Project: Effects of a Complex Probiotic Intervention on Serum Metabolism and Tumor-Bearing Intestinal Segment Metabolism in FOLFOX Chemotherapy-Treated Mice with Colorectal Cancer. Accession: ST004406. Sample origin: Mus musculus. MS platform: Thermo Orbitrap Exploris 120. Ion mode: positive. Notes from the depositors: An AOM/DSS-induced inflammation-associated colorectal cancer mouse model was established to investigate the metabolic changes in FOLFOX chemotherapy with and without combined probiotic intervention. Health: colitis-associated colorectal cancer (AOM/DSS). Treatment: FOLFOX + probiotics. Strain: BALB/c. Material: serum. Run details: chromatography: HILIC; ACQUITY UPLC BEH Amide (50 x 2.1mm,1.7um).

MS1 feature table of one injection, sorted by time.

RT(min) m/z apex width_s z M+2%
4.44 712.832 3.0e6 4 2 -
4.44 723.823 4.6e5 2 2 -
4.44 332.193 4.0e5 6 1 -
4.44 675.299 1.7e5 3 - -
4.44 910.919 1.7e5 2 - -
4.44 404.175 1.6e5 5 - -
4.44 734.814 8.2e4 3 - -
4.44 128.954 8.1e4 27 - -
4.44 156.949 6.9e4 18 - -
4.45 662.308 1.3e6 3 2 -
4.45 874.891 1.2e6 3 2 -
4.45 337.172 2.6e5 11 1 -
4.45 885.881 2.2e5 3 - -
4.45 225.124 1.8e5 8 - -
4.45 673.800 1.0e5 2 - -
4.46 675.837 8.6e5 5 2 -
4.46 405.162 1.5e5 2 - -
4.46 687.329 7.7e4 4 - -
4.47 110.071 2.3e6 18 - -
4.50 156.085 2.9e5 67 - -
4.51 527.591 6.4e5 3 3 -
4.51 753.348 5.8e5 2 2 -
4.51 783.336 4.6e5 4 2 -
4.51 534.918 2.7e5 3 3 -
4.51 794.326 2.6e5 4 2 -
4.51 791.846 2.2e5 4 - -
4.51 775.860 2.0e5 3 - -
4.51 200.041 6.6e4 28 - -
4.53 790.882 3.1e6 4 2 -
4.53 801.873 2.5e5 3 2 -
4.54 233.150 3.3e6 3 1 -
4.54 740.359 2.5e6 3 2 -
4.54 806.351 2.0e5 3 - -
4.54 143.081 1.0e5 75 - -
4.54 263.038 7.7e4 9 - -
4.55 781.336 2.8e6 3 2 -
4.55 872.376 9.9e5 3 2 -
4.55 581.920 8.1e5 2 - -
4.55 839.846 8.1e5 3 2 -
4.55 789.322 6.6e5 2 2 -
4.55 703.576 5.9e5 7 1 -
4.55 842.850 5.5e5 3 2 -
4.55 1093.415 5.2e5 7 - -
4.55 85.594 5.2e5 2 - -
4.55 792.328 4.8e5 2 2 -
4.55 85.650 3.9e5 2 - -
4.55 359.125 3.7e5 7 - -
4.55 850.836 3.0e5 3 - -
4.55 897.910 2.4e5 3 2 -
4.55 375.099 2.3e5 8 - -
4.55 800.815 1.8e5 3 - -
4.55 430.162 1.8e5 7 - -
4.55 386.125 1.6e5 9 - -
4.55 896.903 1.6e5 4 2 -
4.55 205.118 1.6e5 9 - -
4.55 758.571 1.5e5 7 - -
4.55 853.842 1.4e5 3 - -
4.55 786.601 1.3e5 8 - -
4.55 760.585 1.2e5 7 - -
4.55 219.134 1.1e5 5 - -
4.55 288.087 1.1e5 8 - -
4.55 446.136 1.1e5 8 - -
4.55 402.098 1.0e5 9 - -
4.55 731.607 9.1e4 5 - -
4.55 408.180 8.0e4 52 - -
4.55 309.043 7.7e4 8 - -
4.55 297.022 7.6e4 11 - -
4.55 291.155 7.4e4 4 - -
4.55 170.129 6.8e4 117 - -
4.56 878.378 2.3e5 6 2 -
4.56 969.596 1.8e5 4 - -
4.56 1098.287 1.3e5 7 - -
4.56 1187.166 6.8e4 9 - -
4.57 883.896 2.0e6 3 - -
4.57 776.350 6.1e5 3 2 -
4.57 815.858 3.6e5 4 2 -
4.57 818.334 2.4e5 6 2 -
4.57 596.927 2.3e5 2 - -
4.57 798.340 2.2e5 3 2 -
4.57 142.026 1.8e5 9 - -
4.57 1039.018 1.4e5 6 - -
4.57 807.847 1.1e5 3 - -
4.57 806.853 9.4e4 3 - -
4.57 263.013 8.7e4 26 - -
4.57 307.150 7.8e4 16 - -
4.59 909.910 2.6e6 3 2 -
4.59 573.260 9.7e5 4 3 -
4.59 859.386 8.1e5 3 2 -
4.59 94.267 6.0e5 3 - -
4.59 318.202 5.8e5 7 1 -
4.59 917.896 5.7e5 3 2 -
4.59 140.002 5.0e5 53 - -
4.59 94.322 4.7e5 3 - -
4.59 1092.670 4.4e5 9 2 -
4.59 1090.667 3.6e5 7 1 -
4.59 938.409 3.5e5 3 - -
4.59 869.897 3.5e5 3 - -
4.59 612.265 3.2e5 3 - -
4.59 565.933 3.2e5 3 3 -
4.59 1090.543 3.1e5 5 2 -
